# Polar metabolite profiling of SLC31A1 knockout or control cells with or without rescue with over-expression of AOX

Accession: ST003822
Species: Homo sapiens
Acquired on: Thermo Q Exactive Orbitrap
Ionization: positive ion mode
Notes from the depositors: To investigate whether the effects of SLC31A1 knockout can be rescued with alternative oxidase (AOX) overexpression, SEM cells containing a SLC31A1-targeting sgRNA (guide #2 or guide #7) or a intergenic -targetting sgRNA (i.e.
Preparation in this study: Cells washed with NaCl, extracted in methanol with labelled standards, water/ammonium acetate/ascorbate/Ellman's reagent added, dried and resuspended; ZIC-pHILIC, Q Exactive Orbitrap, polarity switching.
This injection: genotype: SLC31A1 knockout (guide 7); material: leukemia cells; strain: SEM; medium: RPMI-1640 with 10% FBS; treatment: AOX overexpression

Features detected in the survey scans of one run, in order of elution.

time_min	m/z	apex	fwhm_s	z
3.00	225.087	9.7e4	58	-
3.00	721.588	7.9e4	22	-
3.00	146.081	7.8e4	42	-
3.00	807.566	7.2e4	16	-
3.00	350.059	7.2e4	10	-
3.02	159.076	3.1e5	57	-
3.02	218.102	2.0e5	34	-
3.02	289.103	9.2e4	49	-
3.02	255.109	8.9e4	22	-
3.02	295.139	7.7e4	24	-
3.05	296.123	3.9e5	52	-
3.05	271.045	3.6e5	19	-
3.05	211.071	3.2e5	35	-
3.05	170.045	3.1e5	36	-
3.05	182.092	2.9e5	43	-
3.05	131.060	2.8e5	38	-
3.05	126.055	2.5e5	44	-
3.05	626.009	2.5e5	18	1
3.05	279.058	2.1e5	26	-
3.05	187.071	1.7e5	18	-
3.05	184.108	1.7e5	38	-
3.05	205.082	1.4e5	28	-
3.05	268.093	1.3e5	31	-
3.05	267.145	1.3e5	24	-
3.05	862.619	1.1e5	28	-
3.05	122.060	1.0e5	35	-
3.05	221.056	1.0e5	31	-
3.05	224.103	9.9e4	43	-
3.05	240.086	9.8e4	32	-
3.05	97.076	8.0e4	10	-
3.05	192.087	8.0e4	13	-
3.05	330.053	7.4e4	10	-
3.05	352.320	7.4e4	12	-
3.05	239.128	6.1e4	12	-
3.05	824.647	5.9e4	6	-
3.07	162.076	3.3e5	22	-
3.07	327.118	2.0e5	30	-
3.07	196.108	1.7e5	24	-
3.07	212.103	1.7e5	32	-
3.07	910.844	1.6e5	18	-
3.07	199.108	1.5e5	34	-
3.07	303.070	1.3e5	25	-
3.07	150.068	1.1e5	40	-
3.07	194.092	1.0e5	55	-
3.07	365.091	8.3e4	12	-
3.07	285.094	8.0e4	25	-
3.10	255.097	2.0e5	25	-
3.10	123.079	1.5e5	40	-
3.10	309.126	1.1e5	22	-
3.10	266.076	8.2e4	25	-
3.10	295.210	8.2e4	10	-
3.12	185.081	2.6e5	23	-
3.12	176.071	2.5e5	28	-
3.12	264.078	2.0e5	28	-
3.12	894.846	1.9e5	13	-
3.12	166.042	1.8e5	21	-
3.12	523.955	1.8e5	22	-
3.12	288.119	1.2e5	19	-
3.12	599.056	1.0e5	9	-
3.12	284.124	9.9e4	38	-
3.12	176.092	9.7e4	73	-
3.12	285.108	8.9e4	66	-
3.12	900.854	8.3e4	10	-
3.12	237.170	8.3e4	37	-
3.12	444.378	7.5e4	22	-
3.12	487.004	7.4e4	16	-
3.12	97.101	6.6e4	6	-
3.12	815.691	6.5e4	9	-
3.12	453.932	6.4e4	12	-
3.12	532.016	6.2e4	10	-
3.15	329.097	2.9e5	18	-
3.15	905.889	2.1e5	18	-
3.15	311.073	1.9e5	10	-
3.15	369.091	1.1e5	78	-
3.15	142.050	1.1e5	47	-
3.15	213.160	9.7e4	148	-
3.15	907.887	9.2e4	10	-
3.15	259.129	7.3e4	43	-
3.15	477.106	6.6e4	6	-
3.17	156.066	3.6e5	77	-
3.17	169.061	3.0e5	21	-
3.17	166.040	2.2e5	43	-
3.17	128.042	1.7e5	15	-
3.17	119.060	1.5e5	34	-
3.17	287.123	1.3e5	71	-
3.17	200.092	1.0e5	56	-
3.17	164.067	9.5e4	97	-
3.17	193.143	8.4e4	26	-
3.17	166.120	7.7e4	19	-
3.20	302.050	3.5e5	18	-
3.20	153.066	1.9e5	54	-
3.20	185.025	1.7e5	22	-
3.20	84.044	1.4e5	31	-
3.20	185.078	1.1e5	15	-
3.20	344.227	9.3e4	22	-
3.20	86.060	8.2e4	79	-
3.20	113.107	6.8e4	21	-
3.22	482.904	2.9e5	31	-
3.22	138.074	1.2e5	31	-
3.22	685.014	1.2e5	16	-
